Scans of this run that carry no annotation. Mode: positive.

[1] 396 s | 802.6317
104.111 13
115.074 32
115.137 8
172.929 7
184.070 100
184.123 7
317.782 6
402.821 6
412.856 6
461.288 7
581.532 6
589.412 7
598.369 8
640.610 18
669.040 6
683.875 6
736.869 7
802.632 96

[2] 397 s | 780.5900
43.057 8
44.048 6
69.030 8
93.068 10
143.082 5
251.217 7
307.305 7
312.317 5
389.304 100
389.426 5
389.986 5
390.304 6
391.287 6
392.292 43
393.288 5
512.302 9
639.582 21
762.574 10

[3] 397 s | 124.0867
42.037 100
71.015 8
83.066 12
92.122 9
103.876 10
107.054 18
108.051 9
112.125 10

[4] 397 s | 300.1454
45.034 66
92.973 6
93.058 33
106.065 100
106.113 18
108.075 14
108.093 6
112.021 6
119.001 11
162.033 8
180.091 6
204.917 6
208.056 10
237.126 6
270.829 8
300.149 13

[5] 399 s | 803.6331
129.928 4
149.820 4
184.068 100
184.150 6
184.197 6
185.079 22
224.258 4
226.953 7
244.058 4
286.694 4
354.738 8
385.275 17
526.255 4
590.700 8
679.446 7
748.150 6
759.527 4
761.552 5

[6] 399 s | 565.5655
108.877 4
215.072 5
281.294 12
281.332 4
282.281 66
299.297 23
300.310 4
305.291 4
309.322 29
310.309 100
319.320 4
327.335 34
327.375 11
327.731 6
328.336 10
343.801 5
375.261 4
504.466 4

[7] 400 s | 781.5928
44.048 24
57.066 17
93.083 11
95.079 23
96.086 19
121.103 9
204.178 9
389.302 100
389.650 8
390.311 79
390.411 10
392.289 29
393.285 54
640.588 42
640.743 9
720.225 17
774.424 10
781.586 12

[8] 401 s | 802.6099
120.964 10
124.998 8
163.999 10
176.994 15
184.072 100
295.193 10
313.261 9
491.246 8
512.562 8
578.045 10
652.409 15
661.558 20
661.686 9
680.484 10
759.521 40
759.594 13
766.808 7
768.288 8

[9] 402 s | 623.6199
59.060 100
59.084 16
177.107 5
177.139 5
199.883 5
249.968 6
280.147 6
282.267 9
322.025 5
378.118 14
388.268 5
420.042 5
430.955 7
434.181 6
439.115 6
489.345 29
583.819 5
594.194 5

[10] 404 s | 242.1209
41.058 8
67.039 8
91.023 44
106.062 100
106.100 21
109.069 11
153.193 9
182.106 8
235.113 9
237.234 9

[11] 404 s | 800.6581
48.948 22
138.104 17
138.146 5
164.801 6
184.069 100
188.021 6
265.256 17
327.178 8
342.135 7
342.195 5
351.373 5
351.420 6
398.786 5
495.377 8
550.027 6
575.053 5
736.198 8
749.191 6

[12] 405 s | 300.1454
40.980 4
59.032 7
91.067 10
92.045 18
92.070 9
93.050 12
106.065 100
108.974 11
126.047 4
137.012 31
137.035 8
183.831 4
208.054 8
222.854 4
282.132 11
283.143 7
295.160 21
300.148 33

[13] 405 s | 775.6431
108.853 4
184.072 100
184.112 15
184.169 5
185.087 6
207.120 4
241.910 4
288.983 4
355.314 5
362.070 4
422.742 5
428.870 4
476.231 4
531.341 4
655.292 4
666.204 4
689.775 6
775.640 17

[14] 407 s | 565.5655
201.020 7
228.745 11
228.781 4
281.306 24
282.273 100
282.324 15
283.136 5
299.305 24
309.330 13
310.314 28
310.368 6
327.339 9
440.343 5
447.653 5
522.362 6
523.350 10
530.322 4
565.565 17

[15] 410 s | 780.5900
44.053 12
81.067 6
129.053 8
161.098 8
165.160 7
171.114 9
185.133 5
187.137 8
199.148 6
203.176 8
246.036 5
322.359 7
347.151 6
361.272 100
420.319 32
484.270 5
621.545 6
639.572 20

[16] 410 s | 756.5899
95.084 52
180.074 11
197.156 15
265.261 19
305.270 17
305.312 30
320.325 12
339.290 100
341.820 11
367.320 75
367.412 13
368.306 10
390.273 20
418.299 30
431.480 10
462.284 16
517.354 22
615.569 18

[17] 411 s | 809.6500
86.098 10
146.977 3
214.188 2
626.584 25
627.586 2
708.859 2
708.921 2
750.574 55
750.810 2
751.298 3
751.576 8
751.654 2
752.750 2
804.192 12
809.649 100

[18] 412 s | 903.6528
146.983 10
147.003 6
215.104 5
224.163 4
258.062 5
477.453 4
490.752 5
617.833 5
640.188 6
738.162 5
776.603 25
776.848 9
789.705 6
822.633 4
835.658 100
835.874 6
836.656 6
838.739 12

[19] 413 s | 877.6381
220.011 9
230.189 9
239.769 7
366.213 7
612.434 9
697.264 7
711.487 8
716.968 7
747.523 11
750.575 25
792.858 9
809.646 100
809.817 9
809.898 17
810.638 36
811.175 10
856.666 8
877.634 10

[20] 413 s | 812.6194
86.097 10
184.072 100
629.542 3
753.540 4
812.624 9

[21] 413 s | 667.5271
125.018 6
139.085 34
139.104 22
139.143 7
182.965 9
252.886 6
276.077 6
405.026 10
421.493 7
422.908 9
444.232 7
485.893 8
545.470 8
580.713 6
610.473 8
631.529 6
664.723 6
667.524 100

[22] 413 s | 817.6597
184.071 100
185.074 26
321.736 5
495.118 3
560.408 3
578.032 3
792.363 4
800.764 4
817.658 28

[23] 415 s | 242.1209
82.883 6
106.065 100
106.095 14
123.992 8
128.979 5
130.957 6
178.073 9
211.824 6
224.869 7

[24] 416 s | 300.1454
45.034 18
67.922 8
79.062 11
80.001 8
80.048 18
89.055 11
89.073 10
93.058 29
106.067 100
106.097 37
108.972 14
109.026 8
118.997 9
119.016 7
149.138 11
276.324 7
282.131 13
300.144 15

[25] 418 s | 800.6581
79.057 13
79.079 9
83.087 27
83.118 11
87.079 8
96.080 22
177.111 34
252.268 9
264.265 100
264.305 24
265.156 14
590.609 15
602.583 85
602.817 7
604.589 20
610.644 8
620.593 88
782.642 37

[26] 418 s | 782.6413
135.113 26
184.073 36
184.112 28
191.173 49
264.273 85
282.285 26
367.333 33
446.318 26
542.956 19
590.558 18
590.605 22
602.592 100
602.701 21
604.624 36
606.526 18
620.596 31
641.573 62
782.647 54

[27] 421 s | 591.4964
65.892 5
129.129 5
213.811 5
246.883 6
294.860 8
321.994 5
343.194 7
343.322 6
357.787 5
370.126 5
372.794 6
401.785 23
518.902 5
526.044 6
555.509 5
557.895 5
585.833 5
591.497 100

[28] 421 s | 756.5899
40.015 11
97.099 32
97.133 9
242.159 19
305.249 16
306.276 12
337.275 100
337.344 16
338.260 18
353.656 12
414.913 9
420.335 10
421.323 25
467.674 14
595.228 10
615.595 19
649.014 9
754.848 11

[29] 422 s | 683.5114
105.044 8
164.149 11
164.183 8
202.177 8
233.268 11
342.207 13
353.086 13
379.277 20
381.296 24
396.232 8
403.284 13
407.311 31
409.131 15
410.130 11
512.302 9
623.502 14
626.300 10
683.514 100

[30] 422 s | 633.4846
95.000 69
102.941 70
162.159 87
226.950 69
229.249 69
242.078 75
301.250 70
314.941 81
360.694 69
403.261 94
415.112 69
433.224 76
473.727 100
517.816 82
523.939 81
536.331 75
623.399 69
630.750 68

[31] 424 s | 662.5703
91.046 8
97.059 11
107.081 9
117.063 16
131.077 11
149.090 10
163.145 13
189.119 9
189.164 9
203.182 20
269.231 35
287.246 8
341.304 100
342.078 8
361.280 24
362.422 7
607.389 7
627.524 15

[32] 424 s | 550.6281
85.996 9
87.040 7
124.133 3
182.162 13
191.837 3
196.044 3
200.062 3
220.924 6
244.753 4
264.099 3
271.996 3
298.348 5
341.313 3
470.906 3
524.993 3
535.480 3
546.878 6
550.629 100

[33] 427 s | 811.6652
154.197 11
161.128 6
299.110 6
308.884 6
334.119 10
441.097 8
461.503 8
476.042 6
540.182 6
560.756 6
628.585 11
631.630 34
752.590 98
752.679 13
758.682 7
776.444 24
776.513 8
811.674 100

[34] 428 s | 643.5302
89.055 6
141.939 5
147.816 5
224.826 5
270.732 4
312.845 9
321.377 4
370.712 9
387.284 6
388.279 4
468.392 5
506.261 5
522.941 7
582.114 4
583.229 5
603.524 4
633.176 5
643.527 100

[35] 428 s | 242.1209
59.997 9
62.994 8
77.040 27
78.982 19
93.058 36
106.064 100
106.113 8
126.835 8
135.118 7
153.847 8
168.015 22

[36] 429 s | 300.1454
68.007 8
84.956 22
86.954 21
106.067 100
108.852 12
120.011 8
149.047 10
207.756 8
243.134 8
256.083 18
274.913 7

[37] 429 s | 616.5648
89.060 21
89.092 4
136.827 3
310.067 3
310.927 3
352.386 7
381.282 3
451.819 3
469.685 3
477.710 3
521.129 4
556.640 3
564.303 3
569.101 3
581.104 4
607.779 4
608.544 3
616.564 100

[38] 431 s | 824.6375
43.056 18
81.067 11
83.082 13
113.070 9
334.656 14
379.356 21
397.368 11
429.978 11
641.563 11
662.650 10
683.586 100
683.706 15
683.800 10
690.364 7
712.868 7
765.640 8
784.404 7
815.400 7

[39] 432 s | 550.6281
49.975 4
57.069 13
81.939 3
87.081 8
149.104 3
177.102 4
177.132 4
335.028 3
372.051 3
379.421 4
383.011 3
401.037 3
414.714 4
422.955 5
443.168 4
483.377 4
540.757 3
550.629 100

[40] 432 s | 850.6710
104.897 5
198.926 7
203.071 6
318.109 6
323.045 6
355.389 5
363.784 6
434.467 9
575.107 6
687.111 6
709.588 29
709.695 6
710.633 10
791.603 15
830.263 7
834.900 13
846.365 6
850.682 100

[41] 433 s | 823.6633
147.149 37
153.083 41
295.939 38
297.364 39
307.896 37
311.201 42
322.762 97
366.697 37
385.801 42
397.357 65
467.844 42
484.338 42
641.621 39
683.589 100
694.126 37
748.905 44
764.601 62
765.074 53

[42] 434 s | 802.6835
86.094 5
184.072 100
184.159 4
185.076 18
186.889 3
266.293 4
622.605 59
623.622 5
640.621 49
641.633 5
802.684 10

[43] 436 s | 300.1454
90.970 11
93.054 8
106.066 100
145.069 13
147.907 6
150.031 5
171.159 5
191.893 4
218.769 8
244.102 7
249.018 6
250.962 5
252.110 14
267.262 5
300.143 35

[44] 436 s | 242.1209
43.055 23
62.983 12
106.064 100
106.115 6
138.038 7
168.905 6

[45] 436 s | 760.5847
45.037 58
45.055 16
184.075 100
184.121 18
194.899 11
317.065 11
319.875 11
347.747 34
366.202 16
366.730 11
373.859 10
417.714 24
420.892 24
431.939 17
442.358 11
555.374 13
663.063 12
665.388 13

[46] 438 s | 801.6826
60.078 12
124.999 4
184.073 100
184.174 6
185.074 13
186.076 6
186.162 4
282.913 5
558.684 9
622.617 11
640.620 8
641.669 4
648.524 9
649.263 4
660.636 6
661.276 10
661.601 11
801.680 25

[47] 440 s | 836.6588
96.117 6
111.147 7
239.164 6
255.918 7
275.694 6
367.423 7
376.039 7
433.389 6
461.380 6
494.847 12
495.201 7
566.023 6
588.565 14
736.571 6
758.858 6
774.003 7
832.149 6
836.655 100

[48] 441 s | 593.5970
57.068 3
227.171 13
272.117 3
309.325 41
310.308 100
327.340 33
552.202 19

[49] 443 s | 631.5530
67.068 7
95.095 20
192.084 18
266.269 13
291.048 8
347.335 7
353.065 8
389.986 9
393.904 8
449.003 8
478.452 7
479.558 8
504.763 11
508.279 8
560.313 10
566.147 7
609.726 9
631.547 100

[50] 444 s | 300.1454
45.044 17
51.938 15
54.900 15
60.087 15
78.036 73
80.047 20
80.062 14
83.969 13
90.973 25
93.058 33
106.067 100
108.987 20
139.147 13
180.033 46
180.073 17
222.028 33
263.752 15
300.143 47

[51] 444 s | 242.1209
66.036 28
66.056 18
78.037 38
78.987 17
79.051 12
89.022 16
93.057 100
105.139 23
106.069 91
107.019 20
107.034 16
128.055 15
140.069 16
152.880 12
173.120 19
174.141 13
189.078 12
189.228 12

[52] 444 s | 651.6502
59.061 100
101.989 11
221.206 9
229.171 9
234.040 9
245.307 18
264.956 9
345.198 9
425.108 9
441.356 10
442.515 9
455.477 11
485.489 11
523.928 9
530.560 10
604.442 9
615.926 10
634.009 18

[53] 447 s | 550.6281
165.909 3
186.168 3
190.907 3
207.847 4
239.230 12
286.227 3
293.875 3
295.268 3
296.292 8
296.317 6
298.347 3
365.971 3
385.733 3
432.052 5
474.690 3
489.356 3
528.735 3
550.621 100

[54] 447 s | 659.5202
41.980 6
133.089 11
150.954 9
177.110 5
239.867 5
349.145 5
373.675 7
381.312 6
405.303 12
413.066 7
446.875 5
447.053 17
475.955 7
496.857 5
526.255 6
571.455 8
577.493 8
659.520 100

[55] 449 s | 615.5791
54.893 5
64.889 5
77.003 13
78.927 6
183.177 4
192.944 6
259.246 12
286.140 5
360.203 5
368.371 4
403.099 5
445.512 5
491.991 5
506.106 4
525.847 4
555.280 4
605.568 4
615.580 100

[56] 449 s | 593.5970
57.073 34
60.032 7
111.067 15
111.110 10
190.106 9
220.762 9
263.192 8
282.279 25
299.312 12
309.331 11
310.307 100
311.316 15
317.720 10
327.326 34
327.380 9
476.493 15
483.904 16
545.543 14

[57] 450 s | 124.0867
42.034 100
42.058 26
70.012 14
90.995 13
101.866 18
112.008 21

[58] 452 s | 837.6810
146.977 4
191.153 2
331.950 2
419.029 5
551.146 5
570.998 3
632.611 3
654.614 10
655.597 8
778.622 35
778.800 2
779.427 2
779.614 9
779.727 2
779.854 2
780.275 3
780.757 2
837.678 100

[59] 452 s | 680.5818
57.069 9
71.049 10
71.084 7
85.100 6
95.083 7
123.110 20
137.113 6
221.224 7
263.231 9
265.244 7
381.293 19
383.316 62
383.396 6
407.312 100
407.469 5
409.349 5
575.505 80
603.510 4

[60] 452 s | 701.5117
82.079 20
89.059 27
90.902 19
101.004 18
149.046 39
168.107 16
304.960 24
397.250 17
400.815 17
473.566 16
506.985 16
621.121 26
677.810 52
677.869 42
678.700 18
681.653 17
699.951 16
701.506 100

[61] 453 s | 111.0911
54.034 100
54.073 18
85.965 24
100.929 17

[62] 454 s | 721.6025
59.059 100
60.090 18
64.935 9
137.923 10
185.153 11
185.877 10
218.971 9
253.189 17
281.101 9
368.437 10
374.402 9
380.050 10
387.862 11
441.806 14
551.310 15
568.986 10
589.887 9
651.856 9

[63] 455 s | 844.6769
184.073 100
184.140 7
184.197 4
185.074 9
202.009 4
216.008 4
313.059 3
322.014 8
333.741 4
369.386 3
381.877 3
414.083 4
462.949 6
622.313 4
644.835 4
742.659 3
816.368 4
844.676 51

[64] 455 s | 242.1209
57.079 7
61.016 7
93.056 33
93.111 8
106.066 100
116.847 11
121.080 7
157.950 7
182.835 7
219.135 7

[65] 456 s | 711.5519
109.104 13
109.148 3
139.020 4
189.094 4
278.024 3
394.666 3
407.311 4
409.330 2
429.296 5
431.299 3
443.699 3
448.224 2
496.857 2
547.027 4
601.513 3
602.507 4
623.501 14
711.553 100

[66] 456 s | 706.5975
45.044 8
71.044 9
93.128 8
109.104 9
123.118 18
147.107 10
218.149 7
263.233 10
264.231 11
288.291 8
407.311 74
409.330 100
436.414 14
519.443 11
601.525 79
601.613 9
602.356 12
612.504 7

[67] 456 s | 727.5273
42.035 15
59.056 45
75.053 36
100.970 18
127.153 55
204.860 16
248.167 19
266.886 17
271.996 14
280.089 13
321.365 14
337.915 13
357.124 13
420.248 35
424.097 23
474.113 13
713.471 17
727.527 100

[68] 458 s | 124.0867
42.032 100
53.043 48
70.909 11
70.952 11
79.990 12
113.028 13

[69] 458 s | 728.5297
61.054 24
115.096 100
133.089 30
245.763 16
320.203 20
339.258 17
364.961 20
382.111 19
390.281 30
449.696 43
462.935 24
484.995 17
556.458 17
579.054 17
602.382 17
690.484 20
702.460 17
713.158 21

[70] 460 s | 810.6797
91.038 15
225.179 7
264.264 26
264.315 11
300.851 7
327.054 11
420.348 9
424.363 8
458.424 7
466.515 7
521.036 7
618.630 20
630.610 100
649.647 21
661.615 7
691.246 9
740.581 8
810.684 27

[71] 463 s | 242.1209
43.020 6
77.039 22
78.987 6
79.059 19
105.017 7
105.054 6
106.066 100
106.117 8
107.021 9
164.045 13
164.068 9
194.965 6
215.133 15
242.120 21

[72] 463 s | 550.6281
43.057 8
45.035 11
59.062 4
103.038 5
190.193 4
215.792 4
231.088 4
242.999 4
283.929 4
302.896 6
337.060 4
374.903 4
427.218 4
498.985 4
508.797 4
541.170 4
541.692 4
550.623 100

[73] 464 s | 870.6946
45.943 5
79.094 6
184.075 100
184.143 12
184.204 5
253.297 6
258.156 5
317.311 6
350.727 5
396.815 5
454.816 5
531.341 5
546.798 6
740.646 5
771.340 7
779.646 6
814.384 8
870.703 71

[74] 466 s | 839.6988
86.099 9
129.927 7
146.978 11
208.000 10
416.061 6
541.318 9
589.436 7
599.564 6
604.936 6
623.913 6
672.456 6
780.630 85
780.782 10
781.632 25
782.652 9
802.706 6
822.772 7
839.697 100

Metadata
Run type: pooled QC
Method: Q-TOF LC-MS/MS positive mode
Project: Metabolomics Workbench ST000331 - GNPS - Effects of Zinc on GI tract metabolites (Part 2: Prostate)
